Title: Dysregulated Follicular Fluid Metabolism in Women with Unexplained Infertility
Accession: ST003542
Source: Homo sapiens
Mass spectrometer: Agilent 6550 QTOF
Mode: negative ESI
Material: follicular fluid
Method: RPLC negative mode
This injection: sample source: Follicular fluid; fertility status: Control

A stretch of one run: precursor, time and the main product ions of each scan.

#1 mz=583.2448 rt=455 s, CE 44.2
122.0562:419 214.1099:312 223.0802:319 227.1139:613 228.1171:296 239.1127:607 241.1266:538 265.1394:999 285.1158:452 297.1479:497

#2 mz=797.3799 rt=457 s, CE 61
101.0188:167 212.7793:57 232.9751:58 256.0594:59 265.1412:999 266.1434:339 374.9698:102 399.2089:92 429.1305:65 462.9896:63

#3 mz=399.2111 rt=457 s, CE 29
145.0240:16 223.1657:15 252.9871:24 258.9837:23 265.1323:30 266.9697:19 296.1891:20 340.9771:43 384.9867:17 399.2117:999

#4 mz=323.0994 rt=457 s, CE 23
114.1122:25 265.1407:999 266.1429:119 267.1365:60

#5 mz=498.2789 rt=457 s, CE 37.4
106.9744:28 124.0025:18 129.0238:14 218.9548:22 224.0625:20 225.1797:22 271.2233:19 282.9919:15 310.9877:14 498.2798:999

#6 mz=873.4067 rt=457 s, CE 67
265.1414:999 266.1440:149 267.1423:59

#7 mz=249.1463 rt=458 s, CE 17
116.9889:44 122.0284:26 170.0576:17 178.0372:21 183.1695:20 184.9890:15 190.9798:27 205.1541:33 209.9878:33 249.1458:999

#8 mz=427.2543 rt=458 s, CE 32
130.0220:142 242.9794:154 253.0833:188 302.9817:141 354.9699:182 369.1388:161 369.1615:145 391.2442:326 391.2776:999 392.2777:195

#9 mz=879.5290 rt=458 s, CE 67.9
265.1412:999 266.1436:136 267.1092:23 267.1372:74

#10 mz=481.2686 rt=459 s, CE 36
113.0203:295 115.0723:78 129.0143:57 308.9896:84 329.1921:54 386.2979:99 399.2800:72 448.2971:999 449.2977:60 481.2624:66

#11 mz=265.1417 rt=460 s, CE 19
265.1423:999 265.2281:36 265.2537:13

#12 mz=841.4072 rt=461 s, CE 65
149.0839:63 265.1012:184 265.1411:999 266.1199:90 266.1380:114 348.2823:97 391.2496:60 395.1775:173 449.2769:62 556.3251:72

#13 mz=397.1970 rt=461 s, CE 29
143.1006:26 168.9343:27 260.1666:26 260.9873:27 320.9763:37 328.9696:35 347.9569:24 358.9875:47 378.9706:30 397.1961:999

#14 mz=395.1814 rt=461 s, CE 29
188.9912:45 241.9874:36 265.1186:44 265.1441:45 290.9821:36 326.9790:46 330.9701:46 338.9774:44 354.9945:37 395.1822:999

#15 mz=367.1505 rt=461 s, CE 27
148.9732:33 160.1253:63 179.8250:38 234.9689:42 265.1361:56 322.9372:40 328.9782:64 330.9315:35 348.9770:39 367.1509:999

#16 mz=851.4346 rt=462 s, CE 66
101.0538:73 153.0131:81 170.8718:116 265.1379:999 265.1776:75 266.1383:160 267.1489:170 322.9830:87 326.0052:92 354.9967:100

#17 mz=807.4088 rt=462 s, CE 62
115.0835:59 160.8387:65 227.1967:60 265.1407:999 266.1431:156 297.1449:161 308.9776:48 391.0865:47 392.2860:46 395.1733:56

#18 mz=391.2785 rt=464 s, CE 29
265.1369:12 327.2608:43 329.2756:20 330.2707:9 343.2581:16 345.2706:69 346.2751:44 347.2828:52 355.2564:12 391.2772:999

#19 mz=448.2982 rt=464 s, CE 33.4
113.0204:61 227.1939:59 345.2721:36 384.2598:31 384.2881:32 386.2962:124 391.2242:30 391.2722:130 402.2919:74 448.2976:999

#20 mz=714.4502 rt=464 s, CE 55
265.1418:999 266.1447:143 267.1379:40

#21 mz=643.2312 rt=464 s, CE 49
181.0059:322 251.1460:297 265.1413:999 266.1351:442 277.9631:405 308.9864:308 315.0200:299 332.9828:349 355.1775:310 452.0045:318

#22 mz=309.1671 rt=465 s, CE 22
156.9239:47 170.9780:59 183.0057:72 197.0225:52 209.0198:47 223.0383:50 238.9720:54 292.9726:75 293.1958:60 309.1664:999

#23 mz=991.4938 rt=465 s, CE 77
265.1039:122 265.1386:999 266.1414:246 297.1430:138 306.9577:98 330.0195:115 383.1566:85 426.1929:141 475.2674:85 498.2432:87

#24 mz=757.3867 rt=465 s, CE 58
220.7613:23 240.1175:20 265.1410:999 266.1435:130 267.1427:20 282.9774:23 284.9712:20 309.1660:20 367.1512:53

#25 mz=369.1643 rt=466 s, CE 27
125.0091:29 127.0644:31 146.9837:32 183.0073:29 240.9738:42 265.1385:37 300.9784:42 328.9791:68 352.9760:43 369.1647:999

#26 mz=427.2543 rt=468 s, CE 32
166.9797:253 205.0049:303 256.9700:342 284.9829:370 297.9783:243 302.9804:383 316.9821:220 391.2362:300 391.2743:999 392.2812:472

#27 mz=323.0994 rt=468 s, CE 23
265.1417:999 266.1224:24 266.1463:129 267.1367:40

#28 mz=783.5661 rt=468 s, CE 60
265.1408:93 345.2722:53 347.2870:38 391.2770:999 392.2817:291 393.2789:47

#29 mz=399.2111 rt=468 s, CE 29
135.9031:36 166.9621:28 182.7881:21 246.9917:31 254.9690:21 265.1426:72 269.0132:35 314.9392:28 378.9614:26 399.2128:999

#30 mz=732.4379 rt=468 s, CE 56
265.1413:999 266.1447:148 267.1406:71
